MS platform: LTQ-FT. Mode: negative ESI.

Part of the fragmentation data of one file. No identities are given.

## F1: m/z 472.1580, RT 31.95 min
(300.1389 42)
(343.1911 25)
(360.2973 1)
(385.2739 8)
(386.2904 2)
(404.2400 100)
(411.2235 8)
(429.1888 15)
(454.1815 20)

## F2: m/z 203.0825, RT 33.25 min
(73.9638 1)
(115.9728 30)
(142.0511 14)
(159.0523 100)
(173.0426 2)
(186.1098 10)

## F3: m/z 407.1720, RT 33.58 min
(159.1081 2)
(203.0663 100)

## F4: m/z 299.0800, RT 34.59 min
(93.0097 2)
(136.9198 100)

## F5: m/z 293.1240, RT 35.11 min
(84.9895 2)
(88.9030 3)
(100.9012 5)
(112.9469 5)
(115.0682 1)
(118.9815 4)
(127.1553 1)
(128.0616 2)
(130.9713 100)
(142.9888 2)
(160.9065 1)
(172.9945 5)
(178.8776 2)
(275.1384 3)

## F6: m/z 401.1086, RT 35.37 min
(193.0143 22)
(355.1865 100)

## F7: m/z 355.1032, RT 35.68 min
(193.0858 1)
(195.0407 100)

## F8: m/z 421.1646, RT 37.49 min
(277.1702 100)
(319.1250 2)

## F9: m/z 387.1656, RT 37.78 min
(113.0349 2)
(118.9398 2)
(143.0538 3)
(163.0565 45)
(164.0923 8)
(207.1109 100)
(208.1628 12)
(225.2349 4)
(352.0850 1)
(369.2242 26)
(370.1703 6)

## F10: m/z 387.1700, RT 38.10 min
(112.9625 2)
(118.8791 3)
(131.0026 2)
(143.0382 5)
(161.0302 5)
(163.1605 2)
(178.9286 100)
(207.1428 3)
(224.8949 3)

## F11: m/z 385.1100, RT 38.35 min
(208.0348 2)
(223.0518 100)

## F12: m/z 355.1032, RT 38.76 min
(133.9570 4)
(149.0774 1)
(160.0576 5)
(175.0343 36)
(192.9977 100)
(207.1442 1)
(217.0591 69)
(235.0626 9)
(247.0899 3)
(259.0040 2)
(265.1360 5)
(295.1953 9)
(337.2495 2)

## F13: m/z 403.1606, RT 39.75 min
(143.0183 1)
(161.0607 15)
(179.0123 2)
(241.1747 1)
(357.1435 100)

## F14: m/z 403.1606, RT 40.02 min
(161.0724 5)
(178.9818 2)
(197.1269 12)
(241.1435 100)
(242.1295 22)
(283.2267 1)
(343.1913 2)
(357.1371 58)
(358.1256 25)

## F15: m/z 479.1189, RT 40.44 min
(167.0953 4)
(287.0833 3)
(359.1421 100)
(371.1186 1)
(389.1334 22)
(395.4328 1)
(419.3229 1)
(433.2778 3)
(461.2258 8)

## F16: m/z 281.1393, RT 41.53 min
(123.1026 6)
(145.1386 1)
(152.9810 2)
(171.1821 9)
(189.0949 4)
(201.1392 5)
(207.0753 6)
(219.0956 10)
(237.1375 100)
(263.0318 1)

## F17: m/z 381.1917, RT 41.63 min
(319.2723 2)
(335.2627 2)
(337.2516 100)

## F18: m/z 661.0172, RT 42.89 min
(333.0974 5)
(495.1575 2)
(537.1453 100)
(574.9257 1)
(580.9631 7)
(617.0728 22)

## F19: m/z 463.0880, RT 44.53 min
(178.9890 1)
(300.1062 18)
(301.0927 100)
(342.3672 2)
(343.2618 1)
(416.2348 1)
(445.0457 1)

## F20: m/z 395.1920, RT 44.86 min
(159.0845 1)
(161.0150 10)
(191.0531 2)
(233.1534 3)
(263.1422 100)
(293.1549 2)

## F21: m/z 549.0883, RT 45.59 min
(505.1729 100)

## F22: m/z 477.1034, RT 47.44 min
(151.0136 2)
(179.0247 2)
(203.9645 1)
(243.0652 2)
(271.0907 6)
(272.1297 2)
(273.1623 3)
(285.0925 6)
(286.0591 4)
(287.1023 1)
(298.1776 1)
(299.0692 5)
(300.1406 4)
(301.1351 1)
(314.0574 100)
(315.1036 62)
(316.1970 9)
(329.1622 4)
(357.1297 24)
(358.1362 7)
(387.2835 3)
(449.1105 2)

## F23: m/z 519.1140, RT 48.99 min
(300.2858 4)
(314.0928 8)
(315.0993 100)
(357.1514 1)

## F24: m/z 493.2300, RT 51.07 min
(447.2893 100)

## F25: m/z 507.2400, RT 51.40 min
(461.2604 100)

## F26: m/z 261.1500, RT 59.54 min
(243.1307 100)
(245.3237 2)

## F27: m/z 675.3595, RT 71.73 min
(235.1013 6)
(236.2360 1)
(253.0440 1)
(277.3234 3)
(278.2613 1)
(287.2031 4)
(288.2667 1)
(305.1949 6)
(306.1815 1)
(397.1870 100)
(398.2813 16)
(415.2742 29)
(416.3071 6)
(659.3234 1)

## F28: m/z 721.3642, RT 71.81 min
(397.1658 11)
(415.2850 2)
(675.2122 100)

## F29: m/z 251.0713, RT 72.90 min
(131.0078 4)
(140.1145 3)
(148.9214 11)
(165.9576 2)
(182.0750 4)
(194.1236 2)
(195.2052 8)
(196.0295 2)
(197.2415 5)
(205.8891 4)
(208.1777 35)
(209.2570 54)
(210.2279 22)
(215.9627 6)
(216.7582 4)
(221.9577 13)
(223.1130 100)
(224.2250 38)
(233.0569 3)
(234.1438 22)
(237.0509 1)

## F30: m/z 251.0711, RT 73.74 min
(178.9708 3)
(180.2174 1)
(206.0839 2)
(207.2092 10)
(208.0920 3)
(208.9377 1)
(222.1208 8)
(223.1689 13)
(224.1300 1)
(251.0671 100)

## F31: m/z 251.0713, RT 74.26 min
(146.1004 6)
(165.0552 6)
(169.0712 21)
(180.2155 7)
(206.2572 27)
(207.1048 100)
(208.1432 46)
(209.0111 7)
(214.9947 6)
(222.1037 30)
(223.1983 95)
(231.1166 6)
(233.2328 25)
(236.1472 8)

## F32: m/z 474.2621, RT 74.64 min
(214.1387 2)
(277.2524 100)

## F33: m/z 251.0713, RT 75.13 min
(122.9310 4)
(143.1568 16)
(164.1030 4)
(165.1852 9)
(168.9500 5)
(179.0439 4)
(181.1841 16)
(189.1857 9)
(193.0114 18)
(207.1957 100)
(208.2276 47)
(209.2651 50)
(210.8895 6)
(214.9346 37)
(222.1830 39)
(223.1765 54)
(233.0819 42)
(235.0374 5)
(236.0900 5)

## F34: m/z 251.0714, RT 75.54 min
(111.1340 6)
(125.1292 7)
(149.0438 23)
(163.0083 5)
(165.1449 14)
(169.1750 9)
(189.1166 4)
(193.2348 9)
(195.2281 55)
(207.1203 77)
(208.2317 68)
(213.1453 14)
(214.8733 52)
(220.9637 18)
(221.9875 73)
(223.1570 100)
(224.2717 14)
(233.1292 83)

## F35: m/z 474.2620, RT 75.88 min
(196.0966 2)
(214.0477 2)
(277.2813 100)

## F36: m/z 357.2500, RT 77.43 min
(201.1866 2)
(229.1808 3)
(231.2706 1)
(245.2170 1)
(271.2545 3)
(283.2500 1)
(298.1592 2)
(311.0521 5)
(313.7230 1)
(321.2729 4)
(323.3350 9)
(325.3040 3)
(339.2403 100)
(341.3722 16)

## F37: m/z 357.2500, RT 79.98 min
(184.8951 1)
(215.1925 1)
(229.1622 4)
(243.2291 4)
(257.1927 3)
(263.2505 2)
(271.2568 2)
(285.3307 4)
(295.1570 2)
(297.2800 2)
(299.2464 2)
(301.1100 1)
(313.2109 2)
(314.0285 1)
(323.3060 11)
(339.2552 100)
(341.3102 13)

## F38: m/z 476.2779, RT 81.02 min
(196.1123 2)
(214.1679 2)
(279.2903 100)
(280.2757 29)

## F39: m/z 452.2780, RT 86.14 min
(196.0863 2)
(214.0759 1)
(255.2541 100)

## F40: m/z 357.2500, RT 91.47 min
(171.1432 1)
(185.0032 2)
(199.2466 2)
(201.1540 2)
(215.1071 7)
(216.9609 2)
(229.2561 4)
(241.2539 2)
(243.2627 3)
(257.0204 2)
(259.1090 1)
(261.3246 1)
(263.2910 2)
(269.2408 1)
(271.3029 3)
(273.3331 4)
(283.2060 1)
(285.3363 6)
(299.3110 7)
(311.3622 4)
(313.2014 2)
(321.3761 5)
(323.3250 5)
(339.2416 100)
(340.3615 1)
(341.2269 22)

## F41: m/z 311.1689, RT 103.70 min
(96.9344 2)
(169.9180 4)
(183.0079 100)
(184.0075 20)
(185.0153 2)
(197.0130 13)
(198.0818 8)
(199.0993 1)
(210.9984 3)
(224.9905 3)
(226.1508 1)
(239.2560 7)
(247.2264 6)
(253.2785 2)
(254.2123 1)
(267.2524 6)
(281.2647 1)
(293.1921 9)
